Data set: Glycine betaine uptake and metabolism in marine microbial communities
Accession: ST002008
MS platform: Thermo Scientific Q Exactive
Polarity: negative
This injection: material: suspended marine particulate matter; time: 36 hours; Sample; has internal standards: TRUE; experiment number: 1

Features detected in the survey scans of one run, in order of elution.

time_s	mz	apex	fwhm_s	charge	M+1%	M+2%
991	97.0396	2.9e5	17	-	-	-
991	108.0193	2.5e5	7	-	-	-
991	177.0776	2.4e5	8	-	-	-
991	121.0396	2.3e5	7	-	-	-
991	149.0460	1.8e5	7	-	-	-
991	137.0347	1.6e5	13	-	-	-
991	146.0715	1.4e5	18	-	-	-
991	222.9297	1.2e5	16	-	-	-
991	173.0461	1.2e5	7	-	-	-
991	125.8990	8.1e4	10	-	-	-
992	90.0086	1.4e5	8	-	-	-
992	172.0624	1.3e5	8	-	-	-
992	315.8839	1.2e5	25	-	-	-
993	286.8888	1.7e5	12	-	-	-
993	198.9555	8.6e4	6	-	-	-
994	63.9995	1.6e5	17	-	-	-
994	245.9139	1.5e5	53	-	-	-
995	61.0035	3.1e5	34	-	-	-
995	61.0051	2.5e5	25	-	-	-
995	232.9240	1.4e5	28	-	-	-
1001	134.9809	1.9e5	45	-	-	-
1001	117.0184	1.7e5	24	-	-	-
1002	339.9046	1.5e5	32	-	-	-
1003	60.9567	3.3e5	57	-	-	-
1004	63.9995	1.6e5	7	-	-	-
1004	141.0005	1.1e5	11	-	-	-
1005	92.0242	6.4e5	5	-	-	-
1005	65.0133	6.1e5	6	-	-	-
1005	122.0349	5.7e5	6	-	-	-
1005	131.0354	5.1e5	8	-	-	-
1005	108.0192	2.4e5	10	-	-	-
1005	111.0553	1.7e5	4	-	-	-
1005	99.0189	1.5e5	35	-	-	-
1007	101.0233	1.3e5	15	-	-	-
1007	232.9239	1.2e5	9	-	-	-
1008	61.0273	2.9e5	10	-	-	-
1008	338.8962	1.5e5	9	-	-	-
1008	105.9348	1.3e5	42	-	-	-
1008	92.0494	1.7e5	91	-	-	-
1008	314.8815	1.4e5	20	-	-	-
1011	222.9146	1.8e5	54	-	-	-
1011	245.9138	1.5e5	10	-	-	-
1011	88.0028	1.4e5	27	-	-	-
1011	80.9156	1.2e5	14	-	-	-
1011	137.9396	8.9e4	9	-	-	-
1012	315.8837	9.4e4	7	-	-	-
1013	286.8888	1.1e5	15	-	-	-
1014	60.8696	6.4e5	8	-	-	-
1014	274.9095	1.4e5	11	-	-	-
1017	114.9352	2.0e5	73	-	-	-
1017	98.9656	1.3e5	8	-	-	-
1017	138.0188	1.2e5	17	-	-	-
1018	148.0507	6.1e5	7	-	-	-
1018	121.0509	5.7e5	6	-	-	-
1018	105.0447	5.1e5	6	-	-	-
1018	122.0349	5.0e5	8	-	-	-
1019	118.0400	6.4e5	5	-	-	-
1019	130.0401	5.8e5	5	-	-	-
1019	163.0617	5.4e5	6	-	-	-
1019	131.0353	5.3e5	4	-	-	-
1019	171.0667	5.3e5	5	-	-	-
1019	120.0556	5.0e5	7	-	-	-
1019	157.0511	5.0e5	5	-	-	-
1019	134.0350	4.3e5	6	-	-	-
1019	90.0086	3.9e5	5	-	-	-
1019	175.0620	3.9e5	7	-	-	-
1019	144.0557	3.6e5	5	-	-	-
1019	162.0664	3.3e5	7	-	-	-
1019	133.0509	3.0e5	10	-	-	-
1019	186.0779	2.9e5	5	-	-	-
1019	189.0776	2.7e5	7	-	-	-
1019	149.0460	2.5e5	8	-	-	-
1019	198.0780	2.3e5	12	-	-	-
1019	187.0620	2.0e5	8	-	-	-
1019	160.0508	2.0e5	9	-	-	-
1019	173.0462	1.7e5	9	-	-	-
1020	210.0780	1.3e5	5	-	-	-
1021	61.0269	3.1e5	56	-	-	-
1022	256.9110	1.8e5	32	-	-	-
1022	244.9036	1.5e5	10	-	-	-
1022	248.9223	1.2e5	6	-	-	-
1022	80.0105	1.2e5	22	-	-	-
1022	137.9396	1.1e5	16	-	-	-
1022	141.0004	1.0e5	12	-	-	-
1022	228.0013	2.0e5	14	-	-	-
1022	63.9995	1.7e5	13	-	-	-
1022	192.9717	1.1e5	7	-	-	-
1023	61.0168	3.4e5	8	-	-	-
1025	236.9148	1.4e5	27	-	-	-
1026	137.0348	1.5e5	13	-	-	-
1027	117.0183	1.3e5	8	-	-	-
1027	166.0616	1.1e5	7	-	-	-
1028	245.9140	1.6e5	9	-	-	-
1029	65.0134	5.1e5	14	-	-	-
1029	123.0553	3.8e5	15	-	-	-
1029	125.0346	2.7e5	7	-	-	-
1029	203.9285	2.2e5	26	-	-	-
1029	112.9845	1.1e5	12	-	-	-
1030	92.0242	4.4e5	9	-	-	-
1030	66.0086	3.6e5	13	-	-	-
